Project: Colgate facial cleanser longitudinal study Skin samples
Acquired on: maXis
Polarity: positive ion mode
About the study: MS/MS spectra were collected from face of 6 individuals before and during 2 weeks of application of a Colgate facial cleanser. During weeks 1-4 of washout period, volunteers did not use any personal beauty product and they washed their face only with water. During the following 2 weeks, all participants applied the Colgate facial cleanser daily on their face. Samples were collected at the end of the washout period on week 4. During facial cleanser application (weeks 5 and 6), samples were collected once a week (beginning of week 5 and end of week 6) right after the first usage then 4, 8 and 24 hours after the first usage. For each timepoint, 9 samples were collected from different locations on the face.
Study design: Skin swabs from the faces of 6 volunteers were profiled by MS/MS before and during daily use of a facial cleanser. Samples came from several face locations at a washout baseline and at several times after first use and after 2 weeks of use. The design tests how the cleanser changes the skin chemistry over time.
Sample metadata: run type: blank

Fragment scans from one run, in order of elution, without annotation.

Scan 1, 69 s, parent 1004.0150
80.9509 = 15
84.0799 = 11
245.0627 = 4
310.9273 = 8
504.8178 = 6
552.8441 = 7
641.9609 = 8
690.0322 = 7
700.9566 = 8
732.9473 = 5
837.5823 = 6
932.2362 = 7
944.0115 = 100
944.9850 = 18
946.0308 = 7

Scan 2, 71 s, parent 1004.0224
183.1042 = 10
377.8974 = 4
442.7959 = 4
468.0130 = 3
468.2947 = 5
567.8616 = 5
646.8845 = 4
720.7955 = 4
747.1435 = 4
810.9785 = 5
909.1376 = 10
943.9921 = 100
944.0631 = 19
944.2920 = 5
944.9900 = 31
945.9879 = 5

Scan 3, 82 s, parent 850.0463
208.9652 = 4
221.9402 = 5
236.9567 = 6
246.9242 = 4
285.0154 = 6
317.9369 = 5
328.7426 = 4
359.9461 = 3
360.9495 = 5
387.8728 = 3
391.9767 = 5
432.7161 = 5
451.9544 = 8
456.1574 = 5
502.0151 = 3
530.9476 = 5
543.9628 = 4
563.9722 = 5
583.9835 = 3
610.3116 = 3
644.9460 = 6
675.9708 = 3
678.0042 = 5
808.0042 = 100
808.1578 = 4
808.9531 = 3
809.0031 = 16
850.0493 = 50

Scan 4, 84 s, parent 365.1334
183.1047 = 100
279.1231 = 22
303.0437 = 34
337.1557 = 37
342.1699 = 43
363.1941 = 67
363.2359 = 46

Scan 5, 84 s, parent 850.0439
165.9477 = 10
229.9209 = 6
233.9071 = 11
248.9194 = 9
327.9969 = 8
328.9565 = 7
339.7703 = 11
348.9870 = 6
369.1146 = 7
391.9441 = 6
409.9424 = 7
440.9797 = 7
447.0786 = 6
451.9504 = 6
485.1056 = 8
543.9587 = 11
554.0042 = 7
563.9687 = 15
575.8736 = 9
607.9834 = 8
635.9872 = 6
657.9648 = 6
675.9667 = 20
676.9935 = 6
807.9953 = 100
809.0161 = 23
809.9962 = 9
850.0482 = 56

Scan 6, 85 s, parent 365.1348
181.0399 = 12
195.0593 = 10
205.0744 = 9
295.0978 = 10
299.1337 = 8
305.2147 = 12
319.1606 = 15
325.1580 = 11
349.3058 = 16
363.2204 = 10
365.1392 = 100

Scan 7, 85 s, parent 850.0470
215.9148 = 5
227.9205 = 9
243.9389 = 6
254.9660 = 6
267.9916 = 5
268.9135 = 7
295.9336 = 5
301.9619 = 5
319.9261 = 5
335.2031 = 5
344.9324 = 5
389.9305 = 6
391.9648 = 5
449.9651 = 5
451.9596 = 5
460.9870 = 5
491.9809 = 7
523.9603 = 7
563.9680 = 10
583.9701 = 7
675.9756 = 25
695.9817 = 5
807.9971 = 100
809.0096 = 20
810.0198 = 5
811.0022 = 6
813.3741 = 5
850.0437 = 48

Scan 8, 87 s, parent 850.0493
250.9096 = 8
272.8660 = 10
277.9464 = 5
297.9202 = 5
304.9229 = 6
340.9177 = 7
359.0150 = 6
360.9238 = 5
375.9661 = 7
451.9563 = 8
471.9587 = 7
501.0127 = 5
523.9507 = 16
524.9647 = 8
538.7160 = 6
543.9664 = 5
573.8633 = 5
655.9722 = 13
675.9725 = 31
693.9852 = 6
804.0479 = 5
806.2407 = 5
807.9957 = 100
808.1130 = 8
808.9885 = 16
809.0635 = 8
809.9837 = 7
850.0519 = 57

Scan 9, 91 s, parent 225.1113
109.0639 = 85
161.9673 = 70
177.9775 = 80
183.0982 = 100
209.1805 = 38

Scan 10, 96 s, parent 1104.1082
181.0873 = 10
183.0974 = 100
184.1092 = 13
185.0378 = 9
335.8859 = 8
368.9559 = 3
416.8902 = 7
443.7701 = 4
480.3469 = 3
482.7063 = 6
514.0908 = 6
752.7545 = 4
809.2520 = 4
900.8383 = 4
922.0035 = 5
944.0112 = 19
1001.1198 = 7
1023.9780 = 5
1039.9580 = 9
1047.9235 = 6
1081.6769 = 3

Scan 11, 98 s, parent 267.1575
97.1003 = 69
121.1043 = 100
127.1457 = 43
131.9729 = 78
143.0717 = 81
183.0994 = 45
195.1029 = 67
207.1107 = 66
223.1224 = 57
231.1607 = 63
233.2276 = 60
259.0438 = 47
265.2533 = 68

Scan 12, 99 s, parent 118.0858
100.0397 = 9
118.0863 = 100

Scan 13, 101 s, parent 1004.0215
80.9516 = 9
83.0226 = 17
84.0788 = 12
396.9894 = 3
571.0319 = 10
646.0667 = 5
734.0153 = 6
769.9799 = 5
943.9912 = 100
945.0027 = 26
945.9900 = 9
982.9939 = 5

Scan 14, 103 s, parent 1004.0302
139.0431 = 14
349.1875 = 14
374.8143 = 10
383.0975 = 8
466.0276 = 10
482.8658 = 12
531.1147 = 6
552.7957 = 20
599.0589 = 8
765.5873 = 8
891.0118 = 6
895.4669 = 8
922.0505 = 9
942.2672 = 7
943.9180 = 9
944.0011 = 100
945.0098 = 18
945.9855 = 16

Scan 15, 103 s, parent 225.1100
85.0995 = 10
99.0394 = 3
113.0599 = 12
139.0706 = 8
141.9558 = 24
159.9668 = 9
178.1672 = 8
207.0784 = 10
225.1068 = 100

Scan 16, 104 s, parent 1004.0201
284.0211 = 33
353.1247 = 13
406.4552 = 7
442.9116 = 15
579.1754 = 22
618.5771 = 13
678.2572 = 22
678.9640 = 19
680.9030 = 16
700.8701 = 14
701.1248 = 17
762.4353 = 11
787.9117 = 12
824.1968 = 8
861.2420 = 21
906.0839 = 13
909.3049 = 16
944.0007 = 100
944.9869 = 41
946.0034 = 11

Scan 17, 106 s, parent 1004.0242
84.0788 = 26
149.1092 = 25
243.9823 = 22
333.2092 = 11
341.8491 = 17
377.8747 = 12
405.0794 = 12
424.2198 = 11
509.8878 = 8
535.1779 = 4
613.7894 = 8
677.0453 = 13
686.9055 = 25
706.9360 = 9
943.9810 = 100
944.9847 = 22
945.0349 = 27
945.9672 = 17
952.9313 = 21

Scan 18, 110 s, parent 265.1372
161.0986 = 11
194.9763 = 8
206.1188 = 13
218.9339 = 7
223.1399 = 9
231.1402 = 12
244.0256 = 9
245.1494 = 5
247.1378 = 14
263.1227 = 9
265.1393 = 100

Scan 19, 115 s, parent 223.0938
123.0844 = 7
144.0678 = 4
181.0821 = 11
182.9880 = 5
183.1008 = 14
187.1479 = 7
196.0849 = 5
216.9717 = 10
223.0959 = 100

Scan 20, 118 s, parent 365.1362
97.0406 = 13
173.0936 = 8
223.0921 = 9
223.1283 = 8
243.0974 = 6
270.0217 = 11
285.1778 = 8
299.1289 = 7
303.1980 = 5
307.1078 = 6
317.1877 = 7
357.2386 = 15
362.1725 = 6
363.2150 = 6
363.2564 = 7
365.1410 = 100

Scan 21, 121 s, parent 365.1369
97.0684 = 13
107.0681 = 7
167.0700 = 12
183.0187 = 3
183.1026 = 15
209.1112 = 9
257.2625 = 9
275.0891 = 13
286.1845 = 10
295.8616 = 10
299.1298 = 8
315.1819 = 7
321.2611 = 8
323.2533 = 5
326.0109 = 7
348.2197 = 6
359.2440 = 6
363.1748 = 7
363.2501 = 8
365.1357 = 100

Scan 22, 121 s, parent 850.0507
193.9426 = 6
227.9195 = 6
234.9694 = 6
235.9777 = 6
246.9275 = 6
257.9598 = 6
287.9724 = 7
330.9663 = 6
356.9427 = 5
359.9535 = 6
389.9508 = 5
411.9372 = 8
411.9761 = 6
441.9893 = 5
451.9524 = 6
471.9574 = 7
503.9475 = 8
516.9659 = 7
523.9390 = 5
563.9901 = 14
583.9687 = 9
675.9906 = 16
694.0366 = 6
695.9869 = 7
734.1915 = 6
807.9957 = 100
809.0032 = 24
850.0483 = 30

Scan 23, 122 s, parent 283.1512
107.0790 = 12
109.1018 = 8
136.1180 = 5
153.1342 = 10
185.1615 = 7
209.1909 = 11
221.0504 = 5
223.0909 = 14
231.1061 = 7
234.0430 = 8
241.0564 = 9
243.2324 = 6
245.2276 = 5
246.1094 = 11
247.1336 = 4
249.2738 = 4
251.1305 = 9
257.0286 = 9
259.1209 = 5
260.9241 = 7
263.1960 = 7
265.2538 = 5
266.1433 = 5
267.1252 = 5
267.1544 = 11
281.1712 = 5
281.2069 = 5
283.1502 = 100

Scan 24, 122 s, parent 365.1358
153.0551 = 23
163.0340 = 13
214.9591 = 23
220.1073 = 16
317.2079 = 13
319.1593 = 26
324.1457 = 5
363.2144 = 18
365.1373 = 100

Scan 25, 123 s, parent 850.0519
167.9330 = 15
248.9978 = 12
249.8930 = 9
267.0113 = 13
298.9232 = 9
319.9289 = 12
329.9652 = 11
339.9409 = 10
347.0465 = 12
359.9581 = 8
411.9577 = 13
413.9298 = 8
483.0104 = 16
519.1564 = 12
541.1870 = 9
541.9519 = 10
543.9451 = 9
557.1831 = 11
563.9735 = 18
655.9944 = 14
671.2946 = 8
675.9726 = 24
808.0024 = 100
809.0004 = 59
809.0922 = 11
810.0192 = 10
835.2197 = 9
850.0450 = 55

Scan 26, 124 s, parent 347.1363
154.0584 = 9
178.0534 = 7
184.1494 = 13
185.0796 = 100
186.0846 = 24
193.0503 = 9
211.0802 = 7
226.0909 = 14
227.0790 = 7
251.1105 = 10
267.1672 = 9
301.1171 = 8
310.2851 = 10
311.1193 = 8
322.3007 = 16
339.2189 = 7
345.0887 = 14
345.1502 = 7
345.2449 = 6

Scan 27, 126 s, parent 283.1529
97.0602 = 7
105.0303 = 24
111.1202 = 25
165.1379 = 26
179.0369 = 17
186.1524 = 19
196.9913 = 14
211.1088 = 21
219.2073 = 21
225.2256 = 25
243.2298 = 14
245.9763 = 29
247.2478 = 31
252.0562 = 34
265.1437 = 21
265.2415 = 29
272.9922 = 27
277.0587 = 25
278.9467 = 17
281.2446 = 22
283.1496 = 100

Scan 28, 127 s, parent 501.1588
137.0616 = 14
150.0524 = 5
192.0418 = 7
197.1067 = 11
217.0521 = 14
239.1300 = 6
242.1409 = 4
257.0473 = 10
265.1017 = 7
283.0720 = 6
285.1477 = 6
295.2325 = 3
298.1392 = 10
299.1477 = 6
301.1195 = 5
311.1865 = 9
328.1032 = 7
425.1014 = 8
431.1084 = 6
455.1310 = 8
501.1647 = 100

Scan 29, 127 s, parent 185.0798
83.0227 = 65
109.0616 = 58
116.9725 = 87
146.0202 = 15
149.1015 = 97
153.0580 = 100
154.0572 = 52
161.9616 = 53
167.1053 = 70
170.8120 = 18
171.0626 = 75
181.9506 = 44

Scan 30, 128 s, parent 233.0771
141.0823 = 3
157.0793 = 6
207.0643 = 13
214.1105 = 10
233.0741 = 100

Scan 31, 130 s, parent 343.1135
97.0992 = 11
99.0467 = 11
105.0310 = 11
106.0359 = 10
127.0428 = 19
163.0761 = 100
168.1372 = 4
181.0457 = 21
189.0955 = 12
197.1337 = 13
217.0866 = 7
237.0755 = 19
251.1154 = 9
259.1452 = 12
267.0605 = 12
322.9666 = 7
323.0726 = 7
325.1556 = 14
327.1988 = 11
331.2211 = 9
341.2059 = 8
343.1129 = 41

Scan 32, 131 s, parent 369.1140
167.0651 = 12
185.0811 = 11
249.1101 = 20
309.1318 = 21
326.0185 = 13
347.2300 = 4
361.2325 = 9
367.1202 = 16
369.1189 = 100

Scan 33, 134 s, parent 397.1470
167.0712 = 12
209.0821 = 8
223.0691 = 7
234.0848 = 5
235.0938 = 9
236.0823 = 6
239.1294 = 9
267.1557 = 8
273.1391 = 9
303.0717 = 6
311.0158 = 5
337.1074 = 9
337.2206 = 5
338.1967 = 8
342.8369 = 9
347.6742 = 4
352.1183 = 11
367.1407 = 7
395.1286 = 7
397.1476 = 100

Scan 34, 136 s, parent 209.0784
119.0827 = 15
123.0808 = 18
139.0385 = 14
163.1084 = 26
166.0655 = 16
167.1093 = 12
167.1337 = 3
178.0557 = 17
192.1013 = 13
194.0580 = 26
203.0583 = 11
209.0801 = 100

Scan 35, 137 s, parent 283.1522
111.0773 = 7
157.1265 = 7
163.0733 = 8
172.0609 = 8
188.9293 = 8
191.1825 = 8
207.0687 = 6
209.0410 = 7
223.1017 = 6
223.1310 = 7
225.2199 = 7
227.2089 = 9
243.2279 = 14
246.2255 = 7
247.0850 = 6
253.0836 = 4
263.1610 = 6
265.1223 = 14
265.2482 = 6
266.1455 = 7
281.1309 = 6
283.1505 = 100

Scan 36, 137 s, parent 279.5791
98.9744 = 74
107.0848 = 86
177.0546 = 94
183.0394 = 100
185.0788 = 58
220.0574 = 43
225.1797 = 43
228.8904 = 38
231.1064 = 49
234.1307 = 97
243.0127 = 48
243.1229 = 75
261.0976 = 44
263.0917 = 67

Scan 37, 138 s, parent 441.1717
159.1208 = 24
179.0829 = 30
225.0445 = 17
238.0920 = 14
241.1344 = 22
242.1455 = 11
244.0546 = 20
271.0604 = 33
283.1512 = 26
285.0772 = 17
291.0673 = 22
308.1458 = 17
331.0819 = 23
340.0429 = 25
347.0157 = 25
374.2429 = 13
398.1581 = 17
405.0017 = 8
441.1724 = 100

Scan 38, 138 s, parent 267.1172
124.0198 = 33
131.0822 = 32
200.0378 = 19
206.1521 = 24
209.1083 = 19
209.1841 = 36
227.0829 = 33
231.1325 = 21
232.1452 = 16
249.1198 = 32
250.1516 = 15
265.1395 = 29
267.1205 = 100

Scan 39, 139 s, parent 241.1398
85.0640 = 21
141.0524 = 18
145.1050 = 11
149.1325 = 17
162.0694 = 10
179.0759 = 14
180.0954 = 11
199.1694 = 19
200.2041 = 11
201.1843 = 8
223.0996 = 7
223.1310 = 20
223.1992 = 13
225.1498 = 12
241.1417 = 100

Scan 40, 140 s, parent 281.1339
112.0749 = 12
121.0998 = 12
123.0425 = 9
181.0902 = 6
185.1544 = 7
219.2169 = 16
221.1144 = 9
234.0798 = 8
235.1310 = 9
235.2098 = 8
241.1548 = 10
247.2397 = 7
263.1223 = 7
265.1339 = 11
281.1357 = 100

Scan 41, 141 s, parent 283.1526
97.0644 = 5
109.0990 = 3
119.0802 = 3
135.0878 = 7
139.1087 = 3
143.1064 = 4
167.1451 = 5
171.1355 = 3
177.0880 = 3
203.0933 = 4
207.1730 = 4
222.1630 = 2
223.0921 = 2
224.2092 = 2
243.2322 = 9
243.8991 = 4
247.0887 = 3
249.1493 = 8
265.1490 = 13
265.2478 = 7
277.0435 = 1
281.1086 = 5
281.1412 = 5
283.1496 = 100

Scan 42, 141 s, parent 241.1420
96.0480 = 13
103.0779 = 10
111.1152 = 14
113.0638 = 8
117.0697 = 7
117.0891 = 11
123.0807 = 14
123.1146 = 16
153.0974 = 4
172.9728 = 11
176.0771 = 7
191.0697 = 9
201.1833 = 9
222.7728 = 11
223.1348 = 8
223.7400 = 6
241.1411 = 100

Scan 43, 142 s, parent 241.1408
123.1133 = 8
175.1087 = 4
177.0948 = 6
187.1410 = 7
191.0161 = 5
205.1256 = 7
226.1092 = 6
241.1393 = 100

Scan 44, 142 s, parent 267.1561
84.9542 = 11
123.0764 = 12
159.0852 = 13
188.0798 = 6
191.1044 = 11
192.0217 = 8
205.1989 = 10
206.0907 = 8
207.0965 = 10
209.1146 = 4
221.1555 = 13
231.1427 = 11
246.1331 = 16
249.1131 = 28
250.1045 = 3
265.0986 = 10
267.1560 = 100

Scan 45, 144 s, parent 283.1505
85.0983 = 3
95.0821 = 4
122.1022 = 4
127.0731 = 4
137.1267 = 2
142.0909 = 5
143.0999 = 2
165.0533 = 1
184.0816 = 5
187.1092 = 4
195.1735 = 4
203.1423 = 4
205.1264 = 5
223.2090 = 6
225.2171 = 3
243.2350 = 6
248.2518 = 3
265.1421 = 15
265.2579 = 4
277.1910 = 3
281.0982 = 3
281.1345 = 13
283.1494 = 100

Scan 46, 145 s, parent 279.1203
97.0645 = 8
109.1058 = 11
139.0438 = 9
149.0871 = 5
173.0902 = 10
191.0901 = 8
207.1357 = 6
237.1087 = 11
243.1188 = 6
243.1643 = 8
255.0301 = 7
260.0582 = 7
260.1873 = 8
263.1253 = 5
275.1539 = 7
277.0945 = 8
279.1226 = 100

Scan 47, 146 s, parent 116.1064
93.0381 = 11
116.1059 = 100

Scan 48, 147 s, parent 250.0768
153.0872 = 52
159.0773 = 52
165.0857 = 67
172.0510 = 100
175.1115 = 62
183.0036 = 63
184.0508 = 72
194.9746 = 48
231.0173 = 43
232.0640 = 63

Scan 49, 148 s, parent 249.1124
159.0587 = 3
159.0804 = 11
170.0616 = 8
173.0611 = 10
176.0267 = 7
182.9979 = 10
187.0732 = 15
189.0947 = 6
189.1305 = 6
203.0773 = 9
204.0791 = 14
213.1158 = 8
213.1456 = 7
218.0880 = 4
234.0927 = 4
237.0252 = 6
249.1087 = 100

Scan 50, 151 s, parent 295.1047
95.0460 = 22
111.1175 = 31
113.0560 = 42
115.0376 = 33
129.0566 = 34
133.0480 = 100
145.0493 = 45
163.0581 = 41
195.0810 = 33
199.0639 = 40
205.0702 = 23
217.0740 = 29
219.0211 = 37
229.0693 = 42
233.0653 = 22
233.1207 = 40
242.0799 = 13
251.1018 = 30
256.2256 = 13
257.1036 = 31
259.1149 = 26
279.0757 = 25
279.1522 = 7
293.1239 = 24
293.1768 = 34
293.2110 = 31

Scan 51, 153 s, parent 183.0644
95.0474 = 11
97.9661 = 12
113.9593 = 20
123.0399 = 13
131.9710 = 9
140.0464 = 17
141.9566 = 15
153.0532 = 9
155.0373 = 8
155.0770 = 19
155.9708 = 3
159.9688 = 39
177.9784 = 8
183.0630 = 100
